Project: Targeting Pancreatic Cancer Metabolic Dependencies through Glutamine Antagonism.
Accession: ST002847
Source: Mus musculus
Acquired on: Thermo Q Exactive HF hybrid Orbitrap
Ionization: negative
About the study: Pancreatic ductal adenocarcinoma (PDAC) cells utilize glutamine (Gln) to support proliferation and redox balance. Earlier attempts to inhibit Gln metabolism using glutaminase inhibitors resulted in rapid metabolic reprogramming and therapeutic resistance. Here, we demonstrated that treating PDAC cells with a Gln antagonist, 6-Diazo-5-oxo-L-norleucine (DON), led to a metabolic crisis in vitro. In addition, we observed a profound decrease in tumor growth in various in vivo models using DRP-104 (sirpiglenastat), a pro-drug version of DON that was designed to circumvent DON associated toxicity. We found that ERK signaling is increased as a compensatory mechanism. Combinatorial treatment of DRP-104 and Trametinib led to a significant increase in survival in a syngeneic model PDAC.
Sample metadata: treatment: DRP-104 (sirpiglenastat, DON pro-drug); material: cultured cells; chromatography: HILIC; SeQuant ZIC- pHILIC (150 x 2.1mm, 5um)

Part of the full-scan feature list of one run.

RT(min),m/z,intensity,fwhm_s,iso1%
11.68,191.0551,3.9e4,55,-
11.68,163.9986,2.9e4,8,-
11.70,375.9488,6.8e4,12,-
11.70,121.8547,5.7e4,5,-
11.70,417.9992,4.3e4,11,-
11.70,145.0499,3.4e4,9,-
11.70,286.9771,2.8e4,12,-
11.70,401.9449,2.8e4,11,-
11.73,131.0449,1.2e5,14,-
11.73,111.0074,3.8e4,27,-
11.75,440.0377,3.8e4,8,-
11.75,143.0343,3.5e4,34,-
11.75,78.0032,2.7e4,30,-
11.77,128.0610,1.3e5,17,-
11.77,102.0740,9.3e4,19,-
11.77,91.0054,4.5e4,25,-
11.77,669.2003,3.4e4,9,-
11.77,208.0194,3.3e4,8,-
11.79,200.0555,2.0e5,14,12
11.79,337.0617,1.6e5,10,-
11.79,139.0058,1.4e5,50,-
11.79,193.0342,9.3e4,13,-
11.79,121.8974,8.9e4,7,-
11.79,315.0236,8.6e4,8,-
11.79,321.0936,8.4e4,12,-
11.79,78.0113,7.7e4,11,-
11.79,78.0002,6.1e4,10,-
11.79,295.0929,6.0e4,18,-
11.79,204.0504,4.2e4,7,-
11.79,77.9770,3.9e4,8,-
11.79,121.9195,3.9e4,10,-
11.79,484.0578,2.7e4,5,-
11.81,121.8744,1.3e5,11,-
11.81,304.1139,1.1e5,10,17
11.81,78.0113,1.1e5,7,-
11.81,121.8521,1.0e5,9,-
11.81,182.0450,6.0e4,14,-
11.81,325.1834,5.8e4,36,-
11.81,101.0233,5.0e4,15,-
11.81,359.0433,4.5e4,9,-
11.81,77.9991,4.1e4,7,-
11.81,157.1225,4.1e4,20,-
11.81,339.1987,3.6e4,19,-
11.81,225.9983,3.4e4,21,-
11.81,335.0741,3.3e4,13,-
11.81,215.0553,3.0e4,29,-
11.81,175.0603,2.9e4,29,-
11.84,121.8957,1.2e5,6,-
11.84,77.9874,9.5e4,6,-
11.84,77.9984,7.9e4,6,-
11.84,188.9616,7.9e4,11,-
11.84,357.1325,7.7e4,14,-
11.84,121.8722,5.4e4,13,-
11.84,78.0217,4.9e4,10,-
11.84,142.0249,4.9e4,33,-
11.84,151.0615,4.4e4,11,-
11.84,266.9390,4.1e4,7,-
11.84,103.0517,3.7e4,10,-
11.84,137.1031,3.4e4,21,-
11.87,147.0422,1.5e5,13,-
11.87,77.9880,1.1e5,10,-
11.87,145.6277,1.1e5,10,-
11.87,146.4633,1.1e5,11,-
11.87,265.0823,9.0e4,14,-
11.87,77.9995,8.5e4,6,-
11.87,151.0556,7.8e4,10,-
11.87,487.4944,6.1e4,14,-
11.87,129.0180,5.4e4,15,-
11.87,195.0290,5.3e4,13,-
11.87,337.0766,5.0e4,13,-
11.87,443.1392,4.9e4,18,-
11.87,140.0706,4.7e4,28,-
11.87,121.9181,4.6e4,11,-
11.87,265.1471,4.5e4,66,-
11.87,91.0363,4.4e4,15,-
11.87,121.8303,4.0e4,13,-
11.87,280.0193,4.0e4,10,-
11.87,121.8845,3.5e4,18,-
11.87,129.0309,3.3e4,13,-
11.87,468.1276,3.1e4,12,-
11.87,78.0160,2.9e4,11,-
11.87,77.9653,2.9e4,13,-
11.89,147.0415,1.8e5,14,-
11.89,121.8752,1.5e5,11,-
11.89,78.0115,1.2e5,10,-
11.89,96.9852,6.0e4,7,-
11.89,151.0548,4.9e4,15,-
11.89,247.0928,4.8e4,10,-
11.89,78.0231,4.7e4,15,-
11.89,151.0618,4.6e4,8,-
11.89,157.1222,4.3e4,23,-
11.89,121.8317,4.3e4,15,-
11.89,331.0538,4.3e4,11,-
11.89,78.0027,3.1e4,14,-
11.89,316.1141,3.0e4,14,-
11.89,77.9918,3.0e4,17,-
11.89,93.7305,2.7e4,10,-
11.91,77.9887,9.5e4,10,-
11.91,329.1109,9.3e4,10,-
11.91,78.0005,6.7e4,22,-
